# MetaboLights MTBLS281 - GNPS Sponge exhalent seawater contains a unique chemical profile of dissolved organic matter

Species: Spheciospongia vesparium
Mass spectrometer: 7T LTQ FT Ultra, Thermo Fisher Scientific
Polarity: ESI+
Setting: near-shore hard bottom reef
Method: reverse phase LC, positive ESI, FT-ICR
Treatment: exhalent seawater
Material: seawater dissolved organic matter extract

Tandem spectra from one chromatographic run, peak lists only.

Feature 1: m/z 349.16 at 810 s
331.018 (rel. 100) | 215.105 (rel. 16) | 313.082 (rel. 15) | 303.111 (rel. 15) | 174.054 (rel. 14) | 175.050 (rel. 11) | 332.160 (rel. 8) | 285.003 (rel. 7) | 287.104 (rel. 5) | 214.226 (rel. 5) | 305.061 (rel. 4) | 289.070 (rel. 4) | 321.001 (rel. 4) | 249.066 (rel. 4) | 271.209 (rel. 4) | 261.030 (rel. 3) | 303.994 (rel. 3) | 317.031 (rel. 3) | 306.962 (rel. 3) | 275.077 (rel. 3) | 222.060 (rel. 3) | 279.140 (rel. 2)

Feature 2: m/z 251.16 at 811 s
233.109 (rel. 100) | 205.018 (rel. 22) | 215.103 (rel. 12) | 191.062 (rel. 11) | 223.197 (rel. 8) | 187.083 (rel. 7) | 209.197 (rel. 7) | 207.074 (rel. 6) | 233.992 (rel. 6) | 163.110 (rel. 6) | 177.046 (rel. 5) | 189.156 (rel. 5) | 195.095 (rel. 4) | 164.973 (rel. 4) | 193.060 (rel. 3) | 173.119 (rel. 2) | 137.028 (rel. 2) | 175.093 (rel. 2) | 153.095 (rel. 2) | 157.204 (rel. 2) | 224.219 (rel. 2) | 221.180 (rel. 2)

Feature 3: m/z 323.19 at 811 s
305.073 (rel. 100) | 287.011 (rel. 19) | 235.125 (rel. 19) | 277.015 (rel. 13) | 295.015 (rel. 7) | 305.950 (rel. 6) | 262.989 (rel. 6) | 279.060 (rel. 5) | 291.185 (rel. 4) | 281.225 (rel. 3) | 259.211 (rel. 3) | 278.225 (rel. 3) | 231.062 (rel. 3) | 267.202 (rel. 2) | 249.058 (rel. 2) | 264.997 (rel. 2) | 245.300 (rel. 2) | 229.108 (rel. 2) | 207.079 (rel. 2) | 217.057 (rel. 2) | 269.036 (rel. 2) | 241.127 (rel. 2)

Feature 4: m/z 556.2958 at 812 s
539.052 (rel. 100) | 521.232 (rel. 45) | 538.144 (rel. 34) | 305.152 (rel. 11) | 520.141 (rel. 8) | 546.696 (rel. 6) | 411.185 (rel. 4) | 511.225 (rel. 4) | 493.257 (rel. 3) | 475.202 (rel. 3) | 389.312 (rel. 3) | 537.329 (rel. 3) | 512.180 (rel. 2) | 494.329 (rel. 2) | 547.887 (rel. 2) | 503.040 (rel. 2) | 195.101 (rel. 2) | 205.157 (rel. 2) | 496.065 (rel. 2) | 529.049 (rel. 2) | 509.515 (rel. 2) | 447.186 (rel. 2)

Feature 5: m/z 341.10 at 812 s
323.017 (rel. 100) | 260.999 (rel. 74) | 243.026 (rel. 53) | 295.105 (rel. 28) | 281.176 (rel. 16) | 305.066 (rel. 15) | 217.011 (rel. 14) | 322.111 (rel. 14) | 276.996 (rel. 12) | 297.133 (rel. 9) | 239.168 (rel. 9) | 249.135 (rel. 8) | 324.012 (rel. 8) | 253.068 (rel. 8) | 313.038 (rel. 8) | 279.069 (rel. 7) | 266.992 (rel. 6) | 251.159 (rel. 5) | 263.086 (rel. 5) | 259.141 (rel. 5) | 295.959 (rel. 5) | 282.169 (rel. 4)

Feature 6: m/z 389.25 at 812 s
371.134 (rel. 100) | 345.189 (rel. 15) | 343.164 (rel. 14) | 353.086 (rel. 13) | 331.304 (rel. 8) | 361.195 (rel. 7) | 372.248 (rel. 6) | 325.156 (rel. 6) | 329.268 (rel. 6) | 315.246 (rel. 5) | 341.052 (rel. 4) | 300.982 (rel. 4) | 344.170 (rel. 4) | 327.136 (rel. 4) | 261.074 (rel. 3) | 356.717 (rel. 3) | 283.102 (rel. 3) | 307.933 (rel. 3) | 335.059 (rel. 3) | 314.143 (rel. 3) | 311.114 (rel. 3) | 304.272 (rel. 3)

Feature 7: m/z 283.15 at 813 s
265.060 (rel. 100) | 255.179 (rel. 23) | 247.170 (rel. 16) | 237.134 (rel. 12) | 223.057 (rel. 11) | 266.016 (rel. 7) | 238.135 (rel. 7) | 227.206 (rel. 5) | 264.232 (rel. 5) | 240.994 (rel. 5) | 239.082 (rel. 4) | 219.028 (rel. 4) | 205.053 (rel. 4) | 211.012 (rel. 3) | 220.117 (rel. 3) | 177.161 (rel. 3) | 197.083 (rel. 3) | 233.133 (rel. 3) | 225.117 (rel. 3) | 213.040 (rel. 3) | 173.140 (rel. 2) | 134.065 (rel. 2)

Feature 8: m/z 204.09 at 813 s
185.969 (rel. 100) | 125.912 (rel. 65) | 167.983 (rel. 31) | 137.946 (rel. 13) | 176.099 (rel. 10) | 144.066 (rel. 7) | 162.109 (rel. 5) | 187.132 (rel. 5) | 174.097 (rel. 3) | 160.995 (rel. 2) | 158.109 (rel. 2) | 160.039 (rel. 2) | 147.963 (rel. 2) | 172.163 (rel. 2) | 159.025 (rel. 1) | 144.997 (rel. 1) | 164.117 (rel. 1) | 152.140 (rel. 1)

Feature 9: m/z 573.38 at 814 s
554.394 (rel. 100) | 555.269 (rel. 93) | 536.364 (rel. 36) | 414.246 (rel. 33) | 537.336 (rel. 32) | 454.333 (rel. 21) | 556.238 (rel. 19) | 519.332 (rel. 10) | 415.222 (rel. 8) | 529.192 (rel. 5) | 518.261 (rel. 5) | 455.337 (rel. 5) | 530.189 (rel. 4) | 563.669 (rel. 4) | 538.160 (rel. 3) | 513.252 (rel. 3) | 528.171 (rel. 3) | 511.127 (rel. 3) | 493.301 (rel. 3) | 564.504 (rel. 3) | 520.149 (rel. 2) | 527.217 (rel. 2)

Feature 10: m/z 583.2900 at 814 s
565.174 (rel. 100) | 305.242 (rel. 17) | 566.187 (rel. 14) | 564.334 (rel. 10) | 547.163 (rel. 10) | 455.201 (rel. 10) | 521.190 (rel. 6) | 539.087 (rel. 6) | 548.087 (rel. 6) | 477.229 (rel. 5) | 323.146 (rel. 5) | 537.265 (rel. 5) | 433.137 (rel. 5) | 505.307 (rel. 5) | 504.295 (rel. 4) | 546.352 (rel. 4) | 551.005 (rel. 4) | 261.113 (rel. 4) | 551.581 (rel. 3) | 460.359 (rel. 3) | 533.692 (rel. 2) | 529.092 (rel. 2)

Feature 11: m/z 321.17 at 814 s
303.086 (rel. 100) | 275.140 (rel. 20) | 285.149 (rel. 19) | 261.086 (rel. 8) | 277.178 (rel. 6) | 293.237 (rel. 5) | 247.070 (rel. 5) | 267.074 (rel. 5) | 265.054 (rel. 5) | 279.114 (rel. 4) | 289.081 (rel. 4) | 304.263 (rel. 4) | 259.099 (rel. 4) | 237.175 (rel. 3) | 257.192 (rel. 3) | 276.114 (rel. 3) | 219.077 (rel. 3) | 243.135 (rel. 3) | 233.093 (rel. 3) | 173.018 (rel. 2) | 229.001 (rel. 2) | 290.198 (rel. 2)

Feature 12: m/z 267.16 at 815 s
249.061 (rel. 100) | 230.975 (rel. 16) | 221.021 (rel. 15) | 238.986 (rel. 11) | 225.041 (rel. 10) | 207.090 (rel. 9) | 250.005 (rel. 6) | 209.106 (rel. 5) | 234.939 (rel. 5) | 203.100 (rel. 4) | 193.051 (rel. 4) | 189.209 (rel. 3) | 223.047 (rel. 3) | 195.172 (rel. 2) | 126.984 (rel. 2) | 157.134 (rel. 2) | 175.068 (rel. 2) | 185.063 (rel. 2) | 205.116 (rel. 2) | 225.983 (rel. 2) | 208.138 (rel. 2) | 180.167 (rel. 2)

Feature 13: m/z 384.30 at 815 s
366.070 (rel. 100) | 367.099 (rel. 75) | 348.968 (rel. 14) | 321.075 (rel. 13) | 339.069 (rel. 12) | 338.124 (rel. 11) | 348.265 (rel. 11) | 341.183 (rel. 9) | 352.121 (rel. 6) | 322.130 (rel. 5) | 298.286 (rel. 4) | 299.926 (rel. 4) | 340.033 (rel. 4) | 325.076 (rel. 3) | 341.912 (rel. 3) | 324.240 (rel. 3) | 320.005 (rel. 3) | 278.870 (rel. 3) | 355.993 (rel. 3) | 221.114 (rel. 3) | 308.059 (rel. 2) | 207.238 (rel. 2)

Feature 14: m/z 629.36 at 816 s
611.063 (rel. 100) | 566.240 (rel. 44) | 612.168 (rel. 18) | 305.114 (rel. 13) | 306.192 (rel. 11) | 565.336 (rel. 10) | 584.044 (rel. 10) | 593.180 (rel. 8) | 620.210 (rel. 8) | 594.186 (rel. 7) | 456.034 (rel. 6) | 583.125 (rel. 4) | 522.449 (rel. 4) | 586.370 (rel. 4) | 433.208 (rel. 3) | 573.427 (rel. 3) | 487.211 (rel. 3) | 597.604 (rel. 3) | 447.929 (rel. 3) | 585.298 (rel. 3) | 549.385 (rel. 3) | 567.131 (rel. 3)

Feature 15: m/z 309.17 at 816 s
291.003 (rel. 100) | 263.077 (rel. 21) | 273.197 (rel. 12) | 292.011 (rel. 9) | 245.095 (rel. 8) | 265.061 (rel. 6) | 264.055 (rel. 6) | 247.123 (rel. 6) | 290.169 (rel. 5) | 249.159 (rel. 5) | 251.164 (rel. 4) | 184.158 (rel. 3) | 235.155 (rel. 3) | 115.993 (rel. 3) | 281.158 (rel. 3) | 163.089 (rel. 3) | 221.059 (rel. 2) | 259.167 (rel. 2) | 217.143 (rel. 2) | 266.264 (rel. 2) | 277.086 (rel. 2) | 254.954 (rel. 2)

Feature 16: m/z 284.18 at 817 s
239.055 (rel. 100) | 266.084 (rel. 45) | 267.050 (rel. 20) | 256.120 (rel. 7) | 238.037 (rel. 6) | 241.089 (rel. 5) | 241.951 (rel. 3) | 248.033 (rel. 3) | 224.170 (rel. 3) | 240.070 (rel. 3) | 249.076 (rel. 3) | 220.122 (rel. 2) | 268.975 (rel. 2) | 242.977 (rel. 2) | 252.061 (rel. 2) | 254.039 (rel. 1) | 128.037 (rel. 1) | 243.979 (rel. 1) | 253.197 (rel. 1) | 200.065 (rel. 1) | 221.095 (rel. 1)

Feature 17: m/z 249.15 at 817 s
231.090 (rel. 100) | 203.062 (rel. 27) | 189.056 (rel. 13) | 185.028 (rel. 8) | 213.176 (rel. 7) | 191.053 (rel. 7) | 221.135 (rel. 6) | 175.094 (rel. 5) | 207.079 (rel. 5) | 161.023 (rel. 4) | 187.047 (rel. 4) | 145.144 (rel. 4) | 205.117 (rel. 4) | 163.040 (rel. 3) | 195.150 (rel. 3) | 146.965 (rel. 3) | 171.028 (rel. 3) | 110.920 (rel. 3) | 232.098 (rel. 2) | 193.171 (rel. 2) | 143.114 (rel. 2) | 159.088 (rel. 2)

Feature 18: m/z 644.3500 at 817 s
609.340 (rel. 100) | 626.254 (rel. 79) | 627.089 (rel. 46) | 600.222 (rel. 24) | 499.161 (rel. 22) | 608.125 (rel. 16) | 261.258 (rel. 14) | 521.348 (rel. 13) | 305.359 (rel. 12) | 477.203 (rel. 9) | 393.318 (rel. 9) | 635.060 (rel. 8) | 601.333 (rel. 7) | 389.319 (rel. 6) | 565.505 (rel. 6) | 590.520 (rel. 6) | 603.233 (rel. 6) | 216.970 (rel. 6) | 583.169 (rel. 5) | 627.964 (rel. 5) | 582.331 (rel. 5) | 564.891 (rel. 4)

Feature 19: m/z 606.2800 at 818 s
588.203 (rel. 100) | 477.249 (rel. 28) | 478.267 (rel. 18) | 589.227 (rel. 18) | 345.175 (rel. 14) | 459.205 (rel. 14) | 473.112 (rel. 13) | 570.006 (rel. 13) | 474.157 (rel. 12) | 561.905 (rel. 11) | 455.327 (rel. 10) | 517.613 (rel. 10) | 460.341 (rel. 9) | 301.340 (rel. 8) | 327.268 (rel. 8) | 587.324 (rel. 8) | 518.349 (rel. 7) | 560.437 (rel. 7) | 553.277 (rel. 7) | 596.885 (rel. 7) | 570.900 (rel. 6) | 544.299 (rel. 6)

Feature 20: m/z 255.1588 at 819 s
237.025 (rel. 100) | 219.076 (rel. 15) | 227.065 (rel. 10) | 209.041 (rel. 9) | 213.002 (rel. 7) | 194.994 (rel. 7) | 238.087 (rel. 6) | 196.083 (rel. 4) | 173.023 (rel. 4) | 197.035 (rel. 4) | 236.246 (rel. 2) | 181.015 (rel. 2) | 191.196 (rel. 2) | 211.028 (rel. 2) | 167.079 (rel. 2) | 223.108 (rel. 2) | 212.018 (rel. 2) | 198.979 (rel. 2) | 175.098 (rel. 2) | 201.125 (rel. 2) | 125.048 (rel. 2) | 193.084 (rel. 2)

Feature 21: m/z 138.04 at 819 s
95.926 (rel. 100) | 119.954 (rel. 54) | 110.094 (rel. 35) | 96.875 (rel. 23) | 120.882 (rel. 9) | 81.028 (rel. 5) | 122.871 (rel. 4) | 84.945 (rel. 3) | 93.000 (rel. 3) | 103.035 (rel. 2) | 110.967 (rel. 2)

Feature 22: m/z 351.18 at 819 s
333.044 (rel. 100) | 315.107 (rel. 15) | 305.155 (rel. 13) | 334.119 (rel. 11) | 287.025 (rel. 5) | 291.186 (rel. 4) | 289.086 (rel. 4) | 306.171 (rel. 4) | 323.045 (rel. 3) | 297.186 (rel. 3) | 307.128 (rel. 3) | 269.155 (rel. 3) | 263.084 (rel. 3) | 321.235 (rel. 2) | 319.077 (rel. 2) | 332.208 (rel. 2) | 308.135 (rel. 2) | 249.049 (rel. 2) | 261.009 (rel. 2) | 275.112 (rel. 2) | 284.909 (rel. 2) | 271.215 (rel. 2)

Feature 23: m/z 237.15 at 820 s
219.038 (rel. 100) | 159.077 (rel. 82) | 177.067 (rel. 46) | 181.056 (rel. 28) | 191.130 (rel. 23) | 195.057 (rel. 14) | 173.079 (rel. 14) | 163.003 (rel. 12) | 201.056 (rel. 11) | 208.985 (rel. 8) | 149.019 (rel. 7) | 119.075 (rel. 6) | 133.011 (rel. 5) | 161.049 (rel. 5) | 193.090 (rel. 5) | 121.008 (rel. 5) | 131.054 (rel. 5) | 135.049 (rel. 5) | 139.125 (rel. 5) | 179.141 (rel. 4) | 107.088 (rel. 4) | 137.043 (rel. 4)

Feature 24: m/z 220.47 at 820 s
201.984 (rel. 100) | 203.078 (rel. 85) | 179.113 (rel. 22) | 177.940 (rel. 21) | 193.058 (rel. 18) | 192.091 (rel. 18) | 175.083 (rel. 17) | 163.030 (rel. 17) | 176.102 (rel. 16) | 174.059 (rel. 14) | 160.990 (rel. 12) | 165.129 (rel. 10) | 151.022 (rel. 8) | 162.027 (rel. 8) | 134.006 (rel. 7) | 203.869 (rel. 7) | 159.061 (rel. 6) | 177.069 (rel. 5) | 205.119 (rel. 4) | 205.982 (rel. 4) | 160.104 (rel. 4) | 146.923 (rel. 3)

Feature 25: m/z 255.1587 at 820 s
239.085 (rel. 100) | 238.076 (rel. 57) | 228.155 (rel. 8) | 241.236 (rel. 6) | 211.145 (rel. 5) | 237.142 (rel. 5) | 196.181 (rel. 4) | 212.134 (rel. 3) | 182.161 (rel. 3) | 210.076 (rel. 3) | 227.022 (rel. 2) | 166.988 (rel. 2) | 224.262 (rel. 2) | 200.073 (rel. 2) | 150.019 (rel. 2) | 244.199 (rel. 2) | 159.138 (rel. 2) | 145.991 (rel. 1) | 170.082 (rel. 1) | 229.144 (rel. 1) | 220.152 (rel. 1) | 185.120 (rel. 1)

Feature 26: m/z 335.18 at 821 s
317.087 (rel. 100) | 289.069 (rel. 16) | 299.158 (rel. 16) | 275.108 (rel. 8) | 318.108 (rel. 6) | 271.212 (rel. 5) | 291.179 (rel. 5) | 290.216 (rel. 4) | 303.166 (rel. 4) | 273.217 (rel. 3) | 307.150 (rel. 3) | 263.149 (rel. 3) | 257.021 (rel. 3) | 281.110 (rel. 3) | 305.030 (rel. 2) | 219.036 (rel. 2) | 247.162 (rel. 2) | 173.144 (rel. 2) | 207.051 (rel. 2) | 235.088 (rel. 2) | 253.078 (rel. 2) | 153.065 (rel. 2)

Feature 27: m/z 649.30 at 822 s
631.183 (rel. 100) | 521.415 (rel. 61) | 503.279 (rel. 33) | 517.169 (rel. 23) | 389.179 (rel. 17) | 415.319 (rel. 16) | 630.407 (rel. 16) | 613.211 (rel. 14) | 639.655 (rel. 12) | 371.222 (rel. 11) | 561.184 (rel. 10) | 632.195 (rel. 10) | 612.257 (rel. 8) | 603.171 (rel. 7) | 570.321 (rel. 7) | 605.274 (rel. 7) | 617.039 (rel. 6) | 595.232 (rel. 6) | 459.291 (rel. 6) | 585.307 (rel. 6) | 499.321 (rel. 5) | 569.533 (rel. 5)

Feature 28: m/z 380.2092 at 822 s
362.085 (rel. 100) | 276.165 (rel. 70) | 363.050 (rel. 38) | 338.113 (rel. 25) | 234.008 (rel. 18) | 190.166 (rel. 14) | 335.185 (rel. 12) | 233.065 (rel. 10) | 337.237 (rel. 8) | 334.151 (rel. 6) | 344.083 (rel. 6) | 115.988 (rel. 6) | 344.805 (rel. 5) | 371.684 (rel. 5) | 265.987 (rel. 4) | 317.265 (rel. 4) | 348.207 (rel. 4) | 161.064 (rel. 4) | 317.994 (rel. 4) | 118.847 (rel. 4) | 117.046 (rel. 4) | 320.141 (rel. 3)

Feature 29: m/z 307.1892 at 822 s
289.006 (rel. 100) | 271.074 (rel. 17) | 261.114 (rel. 14) | 247.076 (rel. 9) | 290.122 (rel. 8) | 279.091 (rel. 6) | 243.098 (rel. 6) | 265.208 (rel. 6) | 288.161 (rel. 5) | 262.040 (rel. 4) | 229.221 (rel. 4) | 249.175 (rel. 4) | 275.064 (rel. 3) | 245.158 (rel. 3) | 221.215 (rel. 3) | 233.054 (rel. 3) | 263.074 (rel. 3) | 217.090 (rel. 3) | 253.077 (rel. 2) | 219.166 (rel. 2) | 235.136 (rel. 2) | 231.173 (rel. 2)

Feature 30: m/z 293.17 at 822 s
275.073 (rel. 100) | 247.153 (rel. 16) | 276.028 (rel. 16) | 257.098 (rel. 11) | 265.085 (rel. 7) | 100.950 (rel. 6) | 229.167 (rel. 5) | 233.036 (rel. 5) | 182.083 (rel. 5) | 249.184 (rel. 4) | 274.103 (rel. 4) | 219.023 (rel. 3) | 235.091 (rel. 3) | 231.044 (rel. 3) | 237.089 (rel. 3) | 248.130 (rel. 2) | 251.140 (rel. 2) | 215.002 (rel. 2) | 261.013 (rel. 2) | 191.073 (rel. 2) | 201.132 (rel. 2) | 221.008 (rel. 2)
